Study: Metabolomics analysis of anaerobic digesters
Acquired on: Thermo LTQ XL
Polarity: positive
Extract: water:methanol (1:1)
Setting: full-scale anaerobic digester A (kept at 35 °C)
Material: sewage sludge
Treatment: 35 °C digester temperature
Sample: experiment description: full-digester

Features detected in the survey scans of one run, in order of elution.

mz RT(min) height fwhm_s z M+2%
59.060 0.24 3.4e5 7 - -
88.075 0.25 3.1e5 6 - -
59.060 0.27 3.1e5 4 - -
104.992 0.30 8.9e3 13 - -
118.086 0.31 1.1e4 31 - -
149.004 0.31 9.6e3 8 - -
59.060 0.33 3.0e5 5 - -
133.027 0.33 3.4e4 6 - -
248.021 0.33 2.0e4 5 - -
144.982 0.35 9.6e4 6 - -
228.944 0.35 9.9e3 8 - -
244.921 0.35 9.5e3 6 - -
60.044 0.38 3.9e5 7 - -
64.015 0.38 3.8e5 9 - -
182.948 0.38 1.4e4 16 - -
336.311 0.39 1.6e4 6 - -
344.225 0.41 2.7e5 6 1 3
268.103 0.41 1.9e5 12 1 4
358.240 0.41 3.3e4 6 1 -
380.337 0.41 1.5e4 6 1 -
316.194 0.42 1.3e5 8 1 -
351.138 0.42 1.5e4 8 - -
269.103 0.42 1.1e4 7 - -
590.481 0.44 1.4e4 4 1 -
424.362 0.46 2.1e4 8 - -
634.506 0.47 1.0e4 5 - -
620.491 0.49 1.6e4 6 - -
60.044 0.50 4.0e5 7 - -
180.976 0.50 2.3e4 14 - -
468.388 0.50 1.8e4 6 1 -
324.256 0.50 1.1e4 6 - -
281.863 0.50 1.0e4 25 - -
88.075 0.52 2.3e5 24 - -
294.208 0.52 1.3e4 8 - -
149.022 0.52 1.3e4 13 - -
260.933 0.53 1.8e5 18 - -
83.060 0.53 1.7e4 12 - -
149.022 0.53 1.2e4 20 - -
277.960 0.55 6.7e4 25 - -
427.378 0.55 4.0e4 5 1 36
512.414 0.55 2.3e4 7 - -
310.241 0.55 1.7e4 7 - -
262.929 0.56 2.4e4 20 - -
414.284 0.56 1.6e4 5 - -
391.284 0.56 1.5e4 6 - -
296.225 0.56 1.3e4 6 - -
536.436 0.56 1.2e4 6 - -
279.956 0.56 1.0e4 26 - -
356.243 0.56 1.0e4 6 - -
270.279 0.58 1.9e5 4 1 -
279.159 0.58 1.3e4 11 - -
305.247 0.58 1.1e4 5 - -
316.212 0.58 1.0e4 5 - -
273.184 0.58 9.8e3 9 - -
348.311 0.58 9.4e3 6 - -
372.274 0.60 8.9e4 6 1 -
408.368 0.60 7.4e4 7 1 -
399.250 0.60 3.6e4 4 - -
242.143 0.60 2.6e4 5 - -
361.331 0.60 2.6e4 4 - -
275.258 0.60 2.0e4 5 - -
267.171 0.60 1.9e4 5 - -
556.441 0.60 1.9e4 5 - -
355.281 0.60 1.9e4 5 - -
336.201 0.60 1.7e4 5 - -
378.357 0.60 1.5e4 4 - -
568.426 0.60 1.3e4 5 - -
371.256 0.60 1.3e4 5 - -
393.286 0.60 1.1e4 3 - -
277.128 0.60 1.0e4 4 - -
440.903 0.60 9.7e3 10 - -
281.247 0.60 9.3e3 5 - -
60.044 0.61 3.1e5 4 - -
350.326 0.61 1.8e5 6 1 -
319.284 0.61 1.1e5 5 1 -
391.341 0.61 8.4e4 5 1 -
377.326 0.61 6.2e4 8 1 -
394.207 0.61 4.7e4 4 - -
377.180 0.61 4.0e4 5 - -
364.342 0.61 3.9e4 5 - -
322.186 0.61 3.9e4 5 - -
347.315 0.61 3.8e4 5 - -
422.383 0.61 2.8e4 5 - -
305.159 0.61 2.5e4 5 - -
405.357 0.61 2.2e4 5 - -
480.243 0.61 1.7e4 5 - -
319.175 0.61 1.5e4 4 - -
329.099 0.61 1.1e4 5 - -
293.211 0.61 1.1e4 9 - -
308.170 0.63 2.1e5 5 1 -
291.143 0.63 1.1e5 5 1 -
336.311 0.63 9.2e4 6 - -
466.409 0.63 6.9e4 6 1 -
151.096 0.63 4.5e4 5 - -
480.424 0.63 1.9e4 4 - -
205.107 0.63 1.6e4 6 - -
259.180 0.63 1.1e4 5 - -
341.266 0.63 9.0e3 5 - -
540.534 0.63 8.9e3 5 - -
228.232 0.64 3.5e4 5 - -
